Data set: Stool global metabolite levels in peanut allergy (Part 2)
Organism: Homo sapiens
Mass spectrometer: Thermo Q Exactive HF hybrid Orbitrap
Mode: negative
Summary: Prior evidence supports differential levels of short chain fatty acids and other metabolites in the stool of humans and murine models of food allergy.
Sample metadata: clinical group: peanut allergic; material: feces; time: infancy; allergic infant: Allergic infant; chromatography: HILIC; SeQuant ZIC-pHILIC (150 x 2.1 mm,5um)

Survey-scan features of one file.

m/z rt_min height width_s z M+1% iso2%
244.0935 11.76 6.4e4 10 - - -
190.0348 11.76 6.1e4 10 - - -
135.0443 11.76 5.2e4 20 - - -
262.0273 11.76 4.6e4 10 - - -
173.9979 11.79 2.6e5 15 - - -
257.0778 11.79 2.1e5 16 - - -
286.1044 11.79 1.5e5 16 - - -
310.0565 11.79 1.4e5 11 - - -
222.0437 11.79 1.2e5 18 - - -
261.0615 11.79 1.1e5 14 - - -
249.0612 11.79 1.0e5 20 - - -
280.1034 11.79 1.0e5 13 - - -
146.4648 11.79 9.8e4 14 - - -
95.9792 11.79 9.1e4 29 - - -
202.0028 11.79 8.9e4 16 - - -
186.0254 11.79 7.2e4 16 - - -
231.0176 11.79 6.6e4 6 - - -
351.1043 11.79 6.6e4 5 - - -
410.1303 11.79 6.5e4 8 - - -
124.5244 11.79 6.3e4 10 - - -
205.0713 11.79 5.8e4 14 - - -
304.0678 11.79 5.6e4 8 - - -
431.1397 11.79 5.5e4 10 - - -
276.1090 11.79 5.2e4 6 - - -
147.0422 11.81 2.0e5 16 - - -
278.0880 11.81 1.5e5 24 - - -
224.0675 11.81 1.3e5 11 - - -
247.0933 11.81 1.1e5 13 - - -
145.6272 11.81 1.1e5 6 - - -
223.0277 11.81 9.0e4 16 - - -
274.0569 11.81 8.0e4 15 - - -
366.1053 11.81 7.1e4 15 - - -
98.0237 11.81 7.0e4 28 - - -
96.9764 11.81 6.5e4 8 - - -
171.1384 11.81 6.5e4 13 - - -
235.0456 11.81 5.7e4 8 - - -
146.0269 11.81 4.7e4 11 - - -
146.0238 11.81 4.6e4 14 - - -
130.0502 11.84 2.8e5 13 - - -
181.0137 11.84 1.4e5 13 - - -
130.0865 11.84 1.4e5 39 - - -
96.9688 11.84 9.3e4 34 - - -
264.0724 11.84 7.2e4 13 - - -
269.0878 11.84 7.1e4 24 - - -
115.0027 11.84 6.6e4 29 - - -
196.0221 11.84 5.1e4 13 - - -
228.0509 11.84 4.9e4 10 - - -
318.0944 11.84 4.9e4 10 - - -
262.1813 11.84 4.7e4 13 - - -
174.0824 11.87 3.1e5 8 - - -
173.9993 11.87 3.1e5 13 - - -
131.0615 11.87 2.2e5 6 - - -
432.1742 11.87 1.8e5 22 - - -
116.0936 11.87 1.4e5 6 - - -
175.0372 11.87 7.9e4 8 - - -
107.8850 11.87 4.9e4 10 - - -
77.9465 11.87 4.7e4 6 - - -
145.0500 11.87 4.4e4 29 - - -
103.0503 11.90 1.2e5 7 - - -
159.0293 11.90 9.6e4 22 - - -
249.0979 11.90 6.6e4 19 - - -
408.1509 11.90 6.2e4 10 - - -
142.0501 11.90 5.5e4 28 - - -
103.9978 11.90 5.2e4 13 - - -
357.1192 11.90 5.2e4 13 - - -
100.0395 11.90 4.8e4 11 - - -
339.0573 11.90 4.6e4 7 - - -
116.0478 11.92 2.0e5 11 - - -
113.0235 11.92 1.2e5 18 - - -
115.0756 11.92 1.2e5 20 - - -
330.0944 11.92 1.0e5 14 - - -
301.0652 11.92 9.2e4 9 - - -
283.2641 11.92 6.7e4 28 - - -
114.0186 11.92 6.4e4 11 - - -
193.0170 11.92 6.1e4 14 - - -
94.9628 11.92 5.7e4 16 - - -
96.9752 11.92 5.3e4 14 - - -
93.0003 11.92 5.3e4 21 - - -
123.9012 11.92 4.7e4 14 - - -
153.0163 11.92 4.4e4 11 - - -
132.0562 11.95 2.7e5 11 - - -
131.0607 11.95 2.5e5 6 - - -
121.0264 11.95 2.4e5 14 - - -
187.0243 11.95 1.1e5 9 - - -
91.0387 11.95 7.4e4 11 - - -
337.0776 11.95 6.4e4 14 - - -
159.0405 11.95 5.4e4 16 - - -
92.0204 11.95 5.3e4 6 - - -
187.0605 11.95 4.6e4 9 - - -
433.1782 11.95 4.5e4 9 - - -
275.0883 11.98 3.1e5 16 1 14 -
147.0607 11.98 2.7e5 11 - - -
160.0609 11.98 2.1e5 14 - - -
287.0496 11.98 1.0e5 11 - - -
146.0816 11.98 9.6e4 6 - - -
376.1005 11.98 7.2e4 6 - - -
203.0669 11.98 6.0e4 11 - - -
266.0833 11.98 5.6e4 16 - - -
329.0734 11.98 5.4e4 8 - - -
129.0913 11.98 4.7e4 11 - - -
94.9962 11.98 4.5e4 56 - - -
116.0484 12.00 1.9e5 11 - - -
149.0334 12.00 1.9e5 13 - - -
131.0074 12.00 1.7e5 9 - - -
121.0287 12.00 1.2e5 24 - - -
114.0552 12.00 7.9e4 22 - - -
234.0617 12.00 7.0e4 20 - - -
397.1461 12.00 5.8e4 13 - - -
276.0724 12.00 5.7e4 17 - - -
111.0190 12.00 4.4e4 16 - - -
133.0265 12.00 4.4e4 14 - - -
154.0115 12.03 3.6e5 13 - - -
146.9969 12.03 2.9e5 11 - - -
132.0016 12.03 2.9e5 9 - - -
218.0126 12.03 2.8e5 15 - - -
405.1511 12.03 1.5e5 12 - - -
300.0834 12.03 1.4e5 14 - - -
174.0765 12.03 9.9e4 17 - - -
91.0389 12.03 7.3e4 21 - - -
145.0502 12.03 7.1e4 13 - - -
148.0442 12.03 5.6e4 16 - - -
124.0395 12.03 5.3e4 6 - - -
474.1466 12.03 5.1e4 12 - - -
225.0991 12.03 4.5e4 6 - - -
318.1306 12.03 4.5e4 14 - - -
297.0977 12.05 2.0e5 15 1 19 -
236.0774 12.05 1.5e5 21 - - -
87.0074 12.05 1.3e5 23 - - -
216.0122 12.05 9.1e4 13 - - -
115.0029 12.05 7.6e4 11 - - -
171.1384 12.05 7.2e4 13 - - -
156.0295 12.05 6.5e4 7 - - -
304.1038 12.05 5.6e4 18 - - -
92.0206 12.05 5.4e4 8 - - -
286.0913 12.05 4.4e4 9 - - -
132.0572 12.08 2.3e5 18 - - -
438.1251 12.08 9.3e4 24 - - -
101.0597 12.08 9.1e4 43 - - -
149.5375 12.08 7.1e4 11 - - -
146.0817 12.08 7.0e4 9 - - -
115.0393 12.08 6.8e4 15 - - -
122.0239 12.08 6.5e4 12 - - -
103.0390 12.08 6.4e4 17 - - -
154.0616 12.08 6.2e4 21 - - -
90.0266 12.08 6.1e4 21 - - -
241.0932 12.08 5.6e4 11 - - -
98.0239 12.08 5.4e4 9 - - -
94.9631 12.08 5.1e4 10 - - -
89.0084 12.08 4.4e4 42 - - -
225.0613 12.10 1.9e5 17 - - -
148.0608 12.10 6.2e4 11 - - -
129.0549 12.10 5.0e4 15 - - -
148.0447 12.10 4.6e4 12 - - -
217.0827 12.13 1.9e5 23 - - -
108.0413 12.13 8.3e4 11 - - -
156.0297 12.13 7.3e4 12 - - -
264.9817 12.13 7.1e4 8 - - -
455.1518 12.13 5.0e4 11 - - -
269.0888 12.13 4.7e4 9 - - -
190.0716 12.15 3.2e5 13 - - -
90.9703 12.18 2.8e5 40 - - -
188.0561 12.18 2.2e5 6 - - -
339.0931 12.18 2.2e5 24 1 15 -
223.0455 12.18 1.4e5 22 - - -
325.1139 12.18 9.3e4 27 - - -
166.0537 12.18 8.7e4 7 - - -
181.0714 12.18 7.4e4 6 - - -
71.0127 12.18 7.1e4 21 - - -
165.0188 12.18 6.9e4 7 - - -
466.1678 12.18 6.6e4 21 1 16 -
290.0878 12.18 6.1e4 7 - - -
175.0607 12.18 4.7e4 7 - - -
236.0305 12.18 4.6e4 12 - - -
105.9350 12.18 4.4e4 23 - - -
246.0617 12.20 1.1e5 36 - - -
397.0623 12.20 9.7e4 14 - - -
205.0713 12.20 7.1e4 20 - - -
130.0504 12.20 6.7e4 7 - - -
167.0343 12.20 5.7e4 13 - - -
248.0234 12.20 5.4e4 16 - - -
247.0455 12.20 4.9e4 11 - - -
322.1144 12.23 1.8e5 19 1 16 -
132.0658 12.23 1.7e5 10 - - -
387.1159 12.23 8.2e4 16 - - -
250.0930 12.23 7.6e4 15 - - -
234.0253 12.23 6.9e4 19 - - -
162.0402 12.23 5.7e4 10 - - -
487.1670 12.25 3.8e5 32 1 22 -
307.0670 12.25 2.0e5 19 1 11 -
253.0564 12.25 1.4e5 21 - - -
162.0766 12.25 1.2e5 13 - - -
101.0600 12.25 1.0e5 21 - - -
261.0615 12.25 9.3e4 10 - - -
190.0172 12.25 7.1e4 15 - - -
171.1384 12.25 6.3e4 22 - - -
153.0291 12.25 5.7e4 12 - - -
103.9980 12.25 4.8e4 7 - - -
252.0546 12.25 4.6e4 14 - - -
160.0245 12.25 4.6e4 9 - - -
144.9749 12.28 3.2e5 43 - - -
247.0933 12.28 8.0e4 16 - - -
159.0041 12.28 7.7e4 14 - - -
232.0460 12.28 7.3e4 15 - - -
382.1354 12.28 6.9e4 22 - - -
230.0667 12.28 4.7e4 13 - - -
118.0501 12.28 4.5e4 10 - - -
116.9959 12.30 2.8e5 20 - - -
174.0461 12.30 1.1e5 9 - - -
115.0755 12.30 8.5e4 23 - - -
85.0282 12.30 6.1e4 25 - - -
174.1303 12.30 4.7e4 15 - - -
96.9764 12.30 4.4e4 10 - - -
166.0140 12.33 2.6e5 16 - - -
349.1839 12.33 6.7e4 9 - - -
175.0848 12.33 6.5e4 11 - - -
491.1619 12.33 6.0e4 9 - - -
134.9603 12.33 4.8e4 33 - - -
286.0680 12.35 2.2e5 13 - - -
196.0697 12.35 1.7e5 13 - - -
219.1500 12.35 1.2e5 28 - - -
295.0668 12.35 1.1e5 9 - - -
344.1280 12.35 1.1e5 16 - - -
313.0775 12.35 9.6e4 13 - - -
737.2362 12.35 6.7e4 13 - - -
293.0988 12.35 6.5e4 12 - - -
214.0354 12.35 5.5e4 12 - - -
435.1253 12.35 5.2e4 18 - - -
535.1515 12.35 4.7e4 17 - - -
116.7184 12.35 4.4e4 10 - - -
103.0391 12.37 1.9e5 14 - - -
99.0075 12.37 1.7e5 10 - - -
330.0942 12.37 1.6e5 11 - - -
121.0287 12.37 1.5e5 53 - - -
291.0721 12.37 1.3e5 19 - - -
142.5295 12.37 1.3e5 9 - - -
401.1198 12.37 1.1e5 16 - - -
302.1106 12.37 1.0e5 16 - - -
313.0928 12.37 9.3e4 14 - - -
257.0779 12.37 9.3e4 10 - - -
74.9926 12.37 8.6e4 42 - - -
111.0190 12.37 7.8e4 9 - - -
74.9896 12.37 7.0e4 10 - - -
303.0530 12.37 6.5e4 10 - - -
162.0481 12.37 6.4e4 10 - - -
235.1700 12.37 6.3e4 10 - - -
371.1563 12.37 6.2e4 10 - - -
77.9493 12.37 5.5e4 14 - - -
273.1204 12.37 5.5e4 9 - - -
234.1690 12.37 5.1e4 23 - - -
86.3698 12.37 4.6e4 14 - - -
96.2340 12.37 4.5e4 6 - - -
146.0454 12.40 3.0e5 7 - - -
113.9901 12.40 7.7e4 9 - - -
146.6069 12.40 7.6e4 10 - - -
85.0284 12.40 7.5e4 13 - - -
334.1257 12.40 6.7e4 14 - - -
98.0237 12.40 6.5e4 14 - - -
145.0501 12.40 6.3e4 7 - - -
164.5428 12.40 5.0e4 13 - - -
99.0078 12.42 1.4e5 13 - - -
347.0431 12.42 1.1e5 10 - - -
147.4530 12.42 7.8e4 10 - - -
121.0265 12.42 6.7e4 11 - - -
80.0106 12.42 6.5e4 41 - - -
131.0706 12.42 5.8e4 10 - - -
158.0817 12.42 5.5e4 7 - - -
190.9237 12.45 1.5e5 14 - - -
189.0406 12.45 1.4e5 21 - - -
166.0363 12.45 8.5e4 11 - - -
175.0244 12.45 8.4e4 11 - - -
191.9757 12.45 7.7e4 18 - - -
191.6472 12.47 2.5e5 15 - - -
343.1622 12.47 1.9e5 13 - - -
159.0292 12.47 1.7e5 17 - - -
130.0866 12.47 1.6e5 36 - - -
169.0113 12.47 1.5e5 17 - - -
176.0560 12.47 1.4e5 16 - - -
258.0379 12.47 1.2e5 13 - - -
179.0559 12.47 1.1e5 20 - - -
174.0517 12.47 1.0e5 7 - - -
96.9763 12.47 8.9e4 7 - - -
223.0280 12.47 7.8e4 16 - - -
496.1783 12.47 6.8e4 13 - - -
90.0265 12.47 6.7e4 14 - - -
77.9436 12.47 5.9e4 7 - - -
230.0122 12.47 4.7e4 7 - - -
77.8246 12.47 4.6e4 10 - - -
213.0012 12.49 3.1e5 14 - - -
190.3943 12.49 2.5e5 15 - - -
405.0288 12.49 2.0e5 14 - - -
131.0818 12.49 2.0e5 6 - - -
190.0180 12.49 1.5e5 17 - - -
128.0346 12.49 1.2e5 22 - - -
96.9687 12.49 1.1e5 40 - - -
245.1139 12.49 1.1e5 5 - - -
191.5976 12.49 9.3e4 14 - - -
190.4435 12.49 8.2e4 14 - - -
203.0666 12.49 6.4e4 9 - - -
88.0155 12.49 6.1e4 13 - - -
77.9452 12.49 6.0e4 10 - - -
107.8827 12.49 5.9e4 12 - - -
77.7679 12.49 4.8e4 16 - - -
96.2291 12.49 4.5e4 11 - - -
103.0502 12.51 2.4e5 15 - - -
533.1361 12.51 1.6e5 14 - - -
404.1199 12.51 1.2e5 18 - - -
300.0836 12.51 1.2e5 15 - - -
174.0512 12.51 1.0e5 11 - - -
115.0756 12.51 9.8e4 25 - - -
122.0238 12.51 7.1e4 26 - - -
391.0320 12.51 6.7e4 10 - - -
146.0566 12.54 2.4e5 16 - - -
242.1141 12.54 2.1e5 15 - - -
292.0859 12.54 1.4e5 14 - - -
369.0671 12.54 1.3e5 14 - - -
166.0536 12.54 1.0e5 14 - - -
101.0597 12.54 8.4e4 22 - - -
171.1498 12.54 8.1e4 16 - - -
112.9650 12.54 7.0e4 11 - - -
103.0392 12.54 6.5e4 7 - - -
425.0030 12.54 4.9e4 8 - - -
231.0982 12.57 2.6e5 13 - - -
146.0563 12.57 2.3e5 15 - - -
143.1071 12.57 1.5e5 60 - - -
296.0887 12.57 9.6e4 13 - - -
191.0512 12.57 7.8e4 13 - - -
134.9604 12.57 5.6e4 18 - - -
96.9751 12.57 5.5e4 9 - - -
191.0591 12.57 5.5e4 7 - - -
190.9874 12.57 5.3e4 8 - - -
258.0288 12.59 3.9e5 17 - - -
131.0343 12.59 1.6e5 17 - - -
118.0219 12.59 6.6e4 8 - - -
399.0462 12.59 5.7e4 13 - - -
164.0559 12.59 4.9e4 21 - - -
268.0860 12.61 1.9e5 15 - - -
132.0295 12.61 1.4e5 17 - - -
308.0987 12.61 1.1e5 16 - - -
102.0552 12.61 8.0e4 24 - - -
76.9689 12.61 5.1e4 25 - - -
603.1786 12.61 4.4e4 24 - - -
373.0999 12.63 6.8e4 13 - - -
89.0383 12.63 5.9e4 20 - - -
199.1699 12.63 5.2e4 15 - - -
218.0124 12.65 1.6e5 15 - - -
256.1299 12.65 1.1e5 13 - - -
533.2465 12.65 6.3e4 14 - - -
100.0393 12.65 5.5e4 18 - - -
111.0190 12.65 5.1e4 14 - - -
110.9845 12.65 5.0e4 21 - - -
735.2194 12.65 4.9e4 21 - - -
182.0092 12.67 1.7e5 14 - - -
337.0775 12.67 1.6e5 14 1 22 -
419.1309 12.67 1.6e5 18 - - -
231.0508 12.67 1.0e5 18 - - -
114.0552 12.67 7.2e4 26 - - -
90.0267 12.67 6.5e4 7 - - -
397.0624 12.67 6.4e4 14 - - -
340.1244 12.67 6.3e4 14 - - -
295.0859 12.67 6.1e4 10 - - -
118.0500 12.67 5.8e4 18 - - -
395.1301 12.67 5.0e4 6 - - -
115.0392 12.67 4.9e4 14 - - -
163.0607 12.67 4.9e4 22 - - -
168.0345 12.67 4.9e4 9 - - -
92.0205 12.67 4.6e4 29 - - -
122.0239 12.67 4.6e4 7 - - -
182.0089 12.69 1.6e5 14 - - -
96.9763 12.69 5.8e4 7 - - -
171.1387 12.69 5.8e4 12 - - -
89.0081 12.69 5.6e4 46 - - -
138.0190 12.69 5.0e4 6 - - -
190.0355 12.71 2.0e5 12 - - -
205.1342 12.71 1.1e5 25 - - -
170.0565 12.71 7.8e4 15 - - -
233.0777 12.71 7.5e4 25 - - -
100.0395 12.71 6.4e4 21 - - -
245.0665 12.73 1.9e5 11 1 10 -
275.1249 12.73 1.7e5 12 - - -
355.0882 12.73 1.4e5 19 1 17 -
575.1829 12.73 8.9e4 13 - - -
191.0548 12.73 6.8e4 15 - - -
256.0510 12.76 5.4e4 23 2 33 -
171.0295 12.76 4.9e4 7 - - -
71.0127 12.78 1.0e5 32 - - -
145.0446 12.78 6.6e4 11 - - -
103.0391 12.78 4.4e4 11 - - -
175.0244 12.80 3.3e5 16 - - -
129.0185 12.80 7.2e4 5 - - -
160.0610 12.80 5.8e4 20 - - -
405.1150 12.82 2.7e5 16 1 14 -
95.9791 12.82 9.2e4 49 - - -
229.0463 12.82 8.8e4 14 - - -
370.1730 12.82 8.4e4 24 - - -
270.1208 12.82 8.3e4 14 - - -
166.0537 12.82 7.4e4 13 - - -
209.0121 12.82 5.5e4 17 - - -
161.0086 12.82 5.4e4 13 - - -
513.1093 12.84 5.8e4 21 - - -
259.0128 12.86 1.2e5 17 - - -
